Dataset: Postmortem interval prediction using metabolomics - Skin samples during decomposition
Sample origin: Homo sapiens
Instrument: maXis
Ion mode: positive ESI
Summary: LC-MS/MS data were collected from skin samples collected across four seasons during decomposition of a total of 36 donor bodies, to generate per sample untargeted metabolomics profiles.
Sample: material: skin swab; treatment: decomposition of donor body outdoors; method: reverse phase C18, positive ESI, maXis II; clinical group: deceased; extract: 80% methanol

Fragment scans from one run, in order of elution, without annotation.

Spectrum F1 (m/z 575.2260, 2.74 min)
181.0079,47 225.1406,70 233.0805,55 234.0941,85 261.1129,363 265.1392,66 337.1006,1000 338.1069,249 339.1131,91 364.9320,53 365.1319,919 366.1372,311 367.1369,51 573.1917,62

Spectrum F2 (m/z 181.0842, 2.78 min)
91.0491,145 155.1026,37 162.1089,213 165.0957,105 167.0266,114 177.9686,261 181.0825,1000

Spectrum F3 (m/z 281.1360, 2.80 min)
95.0787,99 105.0352,109 149.0586,143 153.0961,102 165.0527,155 165.0927,213 181.1057,127 191.1815,113 229.1232,93 257.0869,125 265.1467,245 265.2610,303 279.1445,143 281.1375,1000

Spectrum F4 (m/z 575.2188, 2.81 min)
181.0551,111 233.0695,68 249.1210,78 261.1147,449 262.1196,120 263.1223,81 307.1618,77 337.0259,109 337.1042,1000 338.1117,76 365.1311,903 366.1378,379 387.1480,89 561.1781,72

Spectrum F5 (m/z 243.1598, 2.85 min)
98.0612,347 125.0402,352 125.0798,281 137.1001,337 143.0970,581 165.0803,281 183.1109,270 203.0072,265 207.1040,1000 225.0728,321 225.1222,270 225.1559,291 233.0326,342 243.1590,301

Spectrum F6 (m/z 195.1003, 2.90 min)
100.0367,48 133.0386,106 167.1065,161 195.0988,1000

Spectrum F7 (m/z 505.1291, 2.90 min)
181.0517,87 222.1169,67 237.0846,64 261.0806,69 262.9888,65 263.1214,78 265.1110,74 265.1458,165 267.1586,1000 268.1575,141 323.1100,68 337.0717,80 345.0972,71 460.9585,76

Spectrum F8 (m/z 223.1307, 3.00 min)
138.1034,18 139.0757,17 151.0513,19 152.0720,16 157.1253,17 162.0333,28 163.1190,28 167.0739,16 183.1039,18 189.1276,17 207.0923,16 207.1423,37 208.0380,18 223.1302,1000

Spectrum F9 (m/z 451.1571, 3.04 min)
105.0377,119 137.0453,104 151.0416,161 181.0775,151 211.1089,109 234.0757,138 247.0887,123 249.1173,101 265.1386,170 313.0909,146 335.1376,116 446.2110,109 449.2130,111 451.1540,1000

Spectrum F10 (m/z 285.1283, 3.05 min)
109.0267,573 113.0637,505 143.1138,534 167.1353,524 231.1325,612 238.0768,757 245.0795,544 247.0813,592 247.2366,1000 249.1938,524 265.2560,505 267.1501,980 283.1297,951 283.1544,825

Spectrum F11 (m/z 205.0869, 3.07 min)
97.0383,198 115.0505,161 133.0680,192 145.0416,152 145.0603,441 146.1370,146 160.0466,164 173.0594,1000 174.0600,304 189.1179,201 190.0259,240 190.0660,641 191.0659,173 205.0905,705

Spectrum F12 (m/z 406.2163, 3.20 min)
89.0604,1000 105.0287,446 137.0673,446 176.1011,454 181.0589,469 189.0842,569 199.0348,446 218.0769,577 221.0886,508 233.0793,746 235.0932,469 265.2253,562 283.1705,515 303.1396,492

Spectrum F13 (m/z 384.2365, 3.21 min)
89.0572,1000 107.0482,711 133.0679,667 133.0900,810 177.1021,667 177.1177,775 181.0461,838 211.0963,648 225.0695,864 247.0551,667 250.1548,675 300.1282,667 309.0897,711 313.1795,846

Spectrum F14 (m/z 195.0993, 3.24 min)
97.1022,140 130.0598,140 135.0510,108 137.0547,180 149.0848,173 163.0366,137 167.0579,140 167.1035,119 176.0950,237 179.0704,126 195.0953,1000

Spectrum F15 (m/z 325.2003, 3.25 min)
105.0364,108 181.0299,143 181.0483,174 181.1642,64 189.0178,73 209.1568,66 230.0525,63 231.1148,76 237.0889,83 267.0507,152 291.1723,96 294.0438,75 323.1876,126 325.1986,1000

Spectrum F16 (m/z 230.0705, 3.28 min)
105.0339,1000 106.0355,84 149.0353,76 149.0600,440 150.0658,502 160.9952,275 181.0382,114 197.0105,344 207.0583,148 212.1028,327 213.1066,78 215.0214,547 225.0604,120 230.0702,665

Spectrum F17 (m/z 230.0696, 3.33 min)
105.0066,271 105.0226,621 105.0356,1000 150.0603,365 153.1253,304 160.9898,346 173.1153,283 178.9983,322 195.1358,440 197.0002,304 207.0508,193 212.0919,226 215.0287,220 217.0646,202

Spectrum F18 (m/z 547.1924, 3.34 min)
233.0755,158 337.1033,1000 338.1061,183 339.1139,57

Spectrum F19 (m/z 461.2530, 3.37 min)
177.1123,41 233.0784,353 234.0595,51 234.0803,54 247.1429,51 249.1423,65 251.1065,42 251.1612,1000 252.1669,176 253.1399,50 261.1138,49 307.0930,46 459.1645,61

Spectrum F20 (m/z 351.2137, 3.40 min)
95.0875,453 167.0283,397 212.0850,478 235.0524,441 235.0942,1000 236.0550,348 277.0893,373 293.1347,335 314.2286,379 331.2037,342 333.2048,888 340.2296,366 349.1597,373 349.2032,596

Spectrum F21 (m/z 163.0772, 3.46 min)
105.0328,247 121.0321,25 163.0771,1000

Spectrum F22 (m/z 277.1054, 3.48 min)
81.0675,47 105.0297,47 133.0875,42 165.0328,42 168.0776,52 179.0013,35 191.0735,39 201.0463,38 202.1533,41 230.8884,35 242.1188,42 261.1682,54 273.0621,43 277.1061,1000

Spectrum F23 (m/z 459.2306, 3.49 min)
233.0777,1000 234.0822,198 249.1227,48 249.1494,120

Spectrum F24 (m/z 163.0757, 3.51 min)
105.0303,219 106.0382,65 131.8685,24 163.0779,1000

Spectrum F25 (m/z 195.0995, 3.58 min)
133.0831,244 135.0826,341 142.8292,110 153.0544,317 155.1021,158 155.1300,396 162.0560,427 173.9792,256 176.1440,409 177.1335,1000 188.9559,73 192.9413,116

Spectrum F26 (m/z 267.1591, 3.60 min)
123.0471,49 149.0642,46 153.0597,37 155.1026,39 169.0446,41 193.1266,40 213.1362,65 229.0732,42 229.9515,57 247.2486,49 248.0797,44 249.1238,43 249.1491,138 267.1552,1000

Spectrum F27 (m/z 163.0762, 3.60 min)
102.9702,86 105.0347,311 123.0492,63 133.1032,94 146.0612,58 163.0732,1000

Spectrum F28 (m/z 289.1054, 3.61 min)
105.0372,167 109.1015,187 127.0738,139 181.0088,184 191.1521,201 197.0107,153 229.0332,161 233.1448,206 245.1477,156 249.1485,240 253.1373,153 265.0276,150 273.1809,343 289.1089,1000

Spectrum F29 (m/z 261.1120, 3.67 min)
122.0953,524 126.0522,488 172.9866,878 191.1025,586 197.0135,646 215.0672,671 225.0696,439 225.1514,1000 233.0799,598 242.1613,561 242.2089,512 243.0831,598 258.0714,634 259.1684,622

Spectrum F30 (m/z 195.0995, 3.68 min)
96.0336,147 106.0279,99 111.0867,177 131.0712,246 151.0965,184 153.0494,131 153.1221,48 177.0920,257 182.9775,147 191.0653,238 195.0992,1000

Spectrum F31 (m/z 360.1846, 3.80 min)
105.0358,196 163.0224,102 163.0770,1000 164.0815,270 203.0616,86 223.0425,86 242.0911,92 258.0874,95 277.1976,90 301.0659,82 325.2268,111 329.0735,111 329.1060,464 343.1379,81

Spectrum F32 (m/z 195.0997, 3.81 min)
85.0655,108 133.0811,49 134.1100,94 166.1042,40 179.0011,139 193.0972,75 195.0977,1000

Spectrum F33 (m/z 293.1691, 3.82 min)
143.1068,493 151.0744,433 155.0977,433 185.1595,523 193.1262,463 203.0415,500 209.1257,1000 213.0947,545 215.1303,448 250.1539,425 277.1750,754 285.0561,642 291.1678,627 291.2051,605

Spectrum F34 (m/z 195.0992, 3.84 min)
95.0839,109 108.0783,52 119.0825,167 159.0918,98 159.1196,184 176.0848,144 195.0979,1000

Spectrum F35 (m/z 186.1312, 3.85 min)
152.9453,309 163.1063,1000 163.9373,316 164.1226,199 165.0355,368 167.0997,375 169.0717,294 181.0914,353 181.1112,360 182.1161,552

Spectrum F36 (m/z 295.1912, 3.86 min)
123.0368,302 127.0781,280 149.0954,255 173.0264,255 189.0950,302 197.1219,385 209.0925,345 209.1207,982 237.0843,305 259.1554,302 278.1763,345 279.2292,338 293.1700,854 295.1868,1000

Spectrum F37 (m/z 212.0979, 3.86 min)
93.0648,49 99.0459,193 105.0340,285 106.0416,66 119.0840,97 127.0790,45 135.1187,302 136.1260,48 149.0596,1000 150.0660,77 153.1329,47 175.1486,273 193.1604,134 194.1627,50

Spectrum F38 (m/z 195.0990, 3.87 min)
97.9851,298 121.1072,230 136.1188,363 137.8276,60 149.0950,238 176.1541,194 177.1283,472 178.0763,202 195.0984,1000

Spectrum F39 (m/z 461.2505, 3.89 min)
233.0802,1000 234.0769,122 249.1170,59 249.1441,181 251.1190,67 251.1593,463 252.1587,65

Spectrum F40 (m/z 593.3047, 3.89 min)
249.1518,42 251.1445,54 251.1670,116 277.1713,88 280.1756,45 337.1071,46 365.1341,1000 366.1416,192

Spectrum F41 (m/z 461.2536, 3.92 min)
190.1043,46 233.0804,1000 234.0493,57 234.0802,147 235.1274,82 249.1344,63 250.1484,76 251.1143,76 251.1632,602 252.1634,49 261.0878,41

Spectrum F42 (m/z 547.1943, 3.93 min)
233.0517,43 233.0777,159 251.1656,42 261.0901,86 261.1072,86 337.1050,1000 338.1115,224

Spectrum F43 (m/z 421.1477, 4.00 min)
129.0948,20 157.0876,19 163.0439,21 174.1122,23 185.0989,19 192.0918,25 198.9890,23 199.0624,19 209.1163,20 233.0848,27 261.1170,67 419.1465,22 419.2255,100 421.1485,1000

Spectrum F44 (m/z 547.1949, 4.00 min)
233.0818,142 261.0981,51 337.1052,1000 338.1100,186

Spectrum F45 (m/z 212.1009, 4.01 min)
95.0825,79 99.0481,82 105.0359,605 119.0891,53 141.0433,40 148.9679,47 149.0606,1000 150.0586,110 175.0823,40 175.1477,135

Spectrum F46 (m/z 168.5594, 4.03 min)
97.1032,187 99.0433,228 105.0061,111 105.0354,1000 109.0684,155 133.0139,194 148.9723,140 150.0500,174 151.0745,57 155.8285,49

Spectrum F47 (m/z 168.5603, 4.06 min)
99.0454,206 105.0342,1000 106.0415,268 107.0530,74 112.9967,206 125.9358,40 130.9756,210 133.1015,176 141.0515,74 151.0243,221 151.0786,191

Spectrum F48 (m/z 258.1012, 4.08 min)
105.0284,307 111.0834,146 160.9945,157 163.0751,816 164.0524,249 164.0811,1000 165.0784,141 179.0017,170 191.0598,142 197.0122,339 215.0234,476 239.1279,212 240.1296,176 258.1026,470

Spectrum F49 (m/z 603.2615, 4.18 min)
259.0876,53 261.1093,406 363.1783,48 365.1362,1000 366.1395,233

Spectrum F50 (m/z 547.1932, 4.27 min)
233.0424,41 233.0795,168 261.0998,62 307.1113,44 307.1559,63 337.1070,1000 338.1104,168

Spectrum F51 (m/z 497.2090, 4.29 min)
259.0953,1000 260.0972,174 261.0432,42 261.1105,813 262.1170,106 337.1038,41

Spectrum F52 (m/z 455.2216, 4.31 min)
105.0360,89 181.1189,88 206.1182,81 245.1202,139 245.1493,88 287.1646,94 295.1808,92 299.0894,83 310.0748,94 313.0993,110 359.2505,86 383.2564,108 453.1619,99 455.2196,1000

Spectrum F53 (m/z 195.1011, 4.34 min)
105.0343,145 109.0514,268 151.0996,132 155.1082,184 159.0985,106 160.1168,232 177.0756,177 178.1349,145 190.9814,210 191.0577,116 195.0976,1000

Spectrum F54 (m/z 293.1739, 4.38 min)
95.0883,616 99.0404,444 123.0444,437 165.0870,940 206.0851,384 223.1352,464 233.0816,430 235.1315,1000 235.1663,656 253.1344,424 269.1081,470 277.2085,417 277.2256,530 291.1825,391

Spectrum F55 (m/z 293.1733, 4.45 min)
111.0809,160 151.0770,146 152.0552,136 167.0765,153 177.0840,212 177.1322,148 183.1042,313 207.0591,160 219.1378,167 235.1265,270 277.2230,322 291.1027,231 291.1956,141 293.1707,1000

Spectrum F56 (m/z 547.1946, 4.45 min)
233.0781,164 337.0285,44 337.1033,1000 338.1101,241 339.1166,40 545.3401,44

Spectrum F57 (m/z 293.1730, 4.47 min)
91.0513,337 99.0725,170 106.0664,170 123.0407,286 132.0549,224 177.0842,184 183.0971,439 195.1333,167 233.1934,178 235.1383,229 250.1755,178 275.1854,213 277.2123,178 293.1695,1000

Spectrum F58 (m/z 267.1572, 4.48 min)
93.0588,59 95.0812,59 151.1160,71 165.0959,60 177.0962,71 197.1913,66 209.1175,70 231.1798,60 233.1620,60 234.1631,53 247.0824,65 251.1614,51 265.1838,76 267.1541,1000

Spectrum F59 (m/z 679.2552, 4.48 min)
337.1061,512 338.1073,86 365.1358,1000 366.1431,163 367.1426,45

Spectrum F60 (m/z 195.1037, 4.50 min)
82.9892,98 93.0747,237 105.0015,153 105.0331,681 117.9886,50 138.0921,156 139.0527,324 149.0630,480 150.1324,71 152.1106,145 153.0542,55 161.1301,116 177.0709,169 195.1018,1000

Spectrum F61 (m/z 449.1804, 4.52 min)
165.0829,22 171.1066,30 189.1138,23 227.1149,23 233.0751,31 245.1388,31 259.1495,24 293.1664,25 333.0931,107 334.0934,38 429.2529,49 447.2271,32 447.2745,50 449.1794,1000

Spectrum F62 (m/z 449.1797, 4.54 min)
163.0761,66 185.1381,58 219.1474,58 229.0610,66 261.1201,83 273.1546,74 293.1588,109 316.2055,53 333.1024,98 371.0065,58 447.1992,105 447.2592,88 447.2861,78 449.1796,1000

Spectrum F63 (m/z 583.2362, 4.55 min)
192.1531,73 201.1258,242 267.1495,263 337.0998,110 343.1470,89 365.1440,100 403.1637,105 463.1975,193 464.1951,122 523.2007,260 524.2260,181 581.2953,105 581.3657,221 583.2399,1000

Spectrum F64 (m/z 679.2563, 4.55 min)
337.1056,662 338.1112,97 365.1342,1000 366.1384,235

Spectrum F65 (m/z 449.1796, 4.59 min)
149.0264,699 149.0605,1000 150.0632,101 193.0860,544 194.0907,146 229.0696,88 237.0759,264 238.0897,113 341.1004,121 342.1055,142 375.1810,78 429.2522,87 447.2798,249 449.1747,610

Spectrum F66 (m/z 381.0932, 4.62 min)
149.0611,145 173.0753,157 218.0921,192 247.0925,150 267.1152,243 267.2626,150 268.0064,201 343.2325,150 343.2544,157 361.2349,152 363.2478,238 379.1035,152 379.2334,184 381.0957,1000

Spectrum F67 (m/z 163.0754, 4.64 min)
105.0313,165 105.9600,65 106.0164,61 106.0418,48 121.0318,49 163.0776,1000

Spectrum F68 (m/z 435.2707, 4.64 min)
163.0750,62 173.1207,60 187.0746,50 190.1201,50 217.0761,50 223.0951,48 234.0820,68 247.1292,60 266.2223,61 397.2578,90 415.2440,70 417.2512,92 433.2611,275 435.2704,1000

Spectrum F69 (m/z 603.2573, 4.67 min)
125.0381,52 221.0538,43 257.1227,42 261.0758,97 261.1078,145 335.2233,77 337.0828,64 364.0540,42 365.0698,95 365.1385,1000 365.1988,52 366.1431,200 464.7213,50 600.3307,46

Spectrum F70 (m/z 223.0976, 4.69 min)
99.0555,184 105.0682,260 121.0893,177 125.0619,372 133.0432,229 148.9771,156 148.9988,260 149.0239,403 166.1199,156 177.0331,285 177.0561,1000 183.1047,128 205.1127,191 216.9620,236

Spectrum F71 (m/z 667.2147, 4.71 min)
227.1434,49 287.1691,74 335.2155,198 337.0996,1000 338.1148,244 353.0979,744 354.0999,191 355.0989,53 365.1393,49 489.1769,88 489.2148,49 549.2303,63 609.2415,155 665.3475,65

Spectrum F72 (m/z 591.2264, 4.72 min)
231.1465,136 261.1116,537 262.1157,146 277.1395,193 291.1624,136 337.0714,136 337.1090,372 353.0985,1000 354.1077,251 375.1665,227 381.0609,141 397.2232,213 588.3216,172 589.3339,179

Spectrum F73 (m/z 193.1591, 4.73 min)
81.0532,104 91.0567,92 93.0627,100 98.9811,99 107.0831,81 119.0632,90 119.0889,89 135.1174,982 136.0667,74 136.1207,81 170.9979,87 175.1459,1000 189.1331,99 193.1614,546

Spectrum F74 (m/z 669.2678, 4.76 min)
169.1015,124 337.0930,189 353.0927,150 429.1890,127 431.2152,84 489.2101,120 549.1871,90 549.2338,89 550.2172,111 609.2270,231 609.2626,242 610.2083,78 610.2521,154 669.2724,1000

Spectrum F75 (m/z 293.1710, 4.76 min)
91.0538,82 99.0468,83 112.0889,70 122.0925,87 123.0262,75 143.0891,88 149.0947,80 151.0723,91 183.0927,131 235.1327,91 247.0981,73 259.1872,73 291.1843,73 293.1737,1000

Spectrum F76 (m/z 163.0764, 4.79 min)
93.0495,42 104.9936,33 105.0362,288 163.0734,1000

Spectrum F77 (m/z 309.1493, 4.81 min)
97.0640,206 107.0494,335 133.0659,395 162.0681,361 165.1856,209 185.0984,240 224.1302,209 235.0699,237 248.1302,237 249.0955,233 255.1019,260 273.1899,419 291.1952,1000 307.1632,395

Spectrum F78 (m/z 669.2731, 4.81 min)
227.1431,59 287.1646,87 335.1860,70 337.0883,89 337.1148,146 425.2203,60 429.1954,76 431.1396,64 489.1958,134 549.2404,141 609.2650,173 610.2542,204 667.3235,66 669.2699,1000

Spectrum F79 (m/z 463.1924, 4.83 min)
105.0367,44 163.0341,46 207.1370,51 219.0765,57 233.0748,62 243.0807,68 269.1287,59 285.0568,38 347.1129,57 385.1970,42 443.2542,45 461.2114,54 461.2817,62 463.1917,1000

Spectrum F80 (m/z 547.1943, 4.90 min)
233.0738,75 261.1114,78 337.1018,1000 338.1054,224 391.2379,42 545.3411,62

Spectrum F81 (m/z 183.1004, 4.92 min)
105.0337,126 128.0608,47 141.9509,88 159.9352,214 160.9686,177 161.0641,208 165.1203,214 183.0984,1000

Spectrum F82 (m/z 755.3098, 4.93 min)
193.1130,52 195.1201,56 213.1319,49 253.1569,189 313.1842,52 365.1302,61 575.2532,84 576.2428,68 635.2232,78 635.2669,144 695.2775,216 696.2990,84 753.2943,54 755.3052,1000

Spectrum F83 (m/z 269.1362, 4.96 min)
91.0562,43 95.0833,40 149.0628,31 153.0699,36 155.0960,36 164.0817,41 173.1113,52 211.0956,37 227.2070,37 229.2145,49 251.1659,31 251.2005,36 267.1598,157 269.1323,1000

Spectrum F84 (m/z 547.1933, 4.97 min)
233.0795,108 234.0862,43 261.1099,62 337.1048,1000 338.1042,161 545.2996,42 545.3466,85

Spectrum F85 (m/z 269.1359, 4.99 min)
105.0417,35 111.1207,30 128.0020,28 137.0593,29 149.0652,26 171.0666,33 205.0491,29 229.2241,27 251.1102,40 251.1620,27 253.1832,39 267.1574,61 267.2083,37 269.1347,1000

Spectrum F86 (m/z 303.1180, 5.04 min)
97.1044,819 99.0493,771 102.9675,675 146.1047,832 149.0518,699 163.0760,880 223.1498,856 251.0930,675 263.1310,711 283.0233,687 285.1025,1000 287.1680,759 301.1359,759 301.1736,663

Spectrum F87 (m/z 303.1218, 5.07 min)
141.0756,726 145.1103,836 149.0006,754 163.0267,891 171.1364,685 179.1706,699 197.0007,1000 239.0909,726 243.1040,685 250.0440,658 261.1499,891 267.2282,767 285.2008,891 301.1862,712

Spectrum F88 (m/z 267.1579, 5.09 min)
97.0448,64 97.0974,59 123.0873,64 150.0375,47 205.1898,55 207.1441,54 220.0441,44 221.2029,48 235.1219,58 249.1496,45 249.1844,57 251.1375,63 265.1518,52 267.1555,1000

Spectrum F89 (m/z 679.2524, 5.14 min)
173.1039,43 277.0945,40 337.1079,581 338.0988,86 338.1145,86 365.0446,68 365.1353,1000 366.1373,151 367.1480,40 677.3250,55

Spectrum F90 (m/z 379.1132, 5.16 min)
98.0707,192 141.0879,216 167.0755,185 191.1124,229 203.1485,226 219.1564,284 267.1585,195 279.2328,199 301.0601,212 327.2416,178 341.1621,199 363.2068,175 377.2143,343 379.1093,1000

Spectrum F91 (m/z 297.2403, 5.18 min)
101.0338,247 125.0998,271 151.1189,158 167.0950,182 173.1352,265 184.1404,156 219.2042,158 239.2273,271 278.2196,303 279.1278,174 279.1820,263 279.2344,1000 280.2178,217 297.2372,552
